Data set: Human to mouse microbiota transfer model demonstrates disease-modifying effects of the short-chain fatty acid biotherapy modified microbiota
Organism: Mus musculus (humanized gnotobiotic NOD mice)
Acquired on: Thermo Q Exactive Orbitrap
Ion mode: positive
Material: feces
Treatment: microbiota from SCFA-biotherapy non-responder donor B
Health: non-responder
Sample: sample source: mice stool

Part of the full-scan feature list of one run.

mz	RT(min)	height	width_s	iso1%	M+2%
149.133	3.58	1.1e6	62	-	-
118.065	3.58	1.0e6	78	-	-
536.275	3.59	2.9e6	51	-	-
537.286	3.59	2.4e6	51	-	-
236.173	3.59	2.3e6	19	-	-
441.337	3.59	1.6e6	81	-	-
325.238	3.59	1.4e6	16	-	-
488.980	3.59	1.3e6	6	-	-
413.210	3.59	1.3e6	22	-	-
525.309	3.59	1.2e6	34	-	-
405.302	3.59	1.2e6	31	-	-
577.370	3.59	1.1e6	6	-	-
290.270	3.59	1.1e6	14	-	-
768.979	3.59	1.0e6	10	-	-
261.222	3.61	2.6e6	32	23	-
296.259	3.61	1.0e6	59	-	-
328.250	3.62	4.0e6	22	-	-
378.174	3.62	1.8e6	16	-	-
696.311	3.62	1.3e6	41	-	-
317.211	3.62	1.2e6	56	-	-
526.316	3.64	3.9e6	35	31	-
386.291	3.64	2.4e6	34	-	-
275.201	3.64	1.9e6	52	-	-
660.506	3.64	1.7e6	26	45	-
533.341	3.65	1.5e6	25	-	-
279.160	3.65	1.4e6	48	-	-
191.107	3.65	1.0e6	30	-	-
768.476	3.65	9.9e5	36	62	-
233.154	3.67	3.1e6	30	-	-
337.238	3.67	1.9e6	69	-	-
384.184	3.67	1.2e6	21	-	-
179.144	3.67	1.2e6	32	-	-
542.406	3.67	1.1e6	26	-	-
295.192	3.68	2.2e6	22	-	-
364.158	3.68	2.0e6	16	-	-
149.024	3.68	1.8e6	49	-	-
404.302	3.68	1.6e6	32	-	-
746.465	3.68	1.2e6	33	-	-
547.351	3.68	1.1e6	19	-	-
249.185	3.68	1.1e6	83	-	-
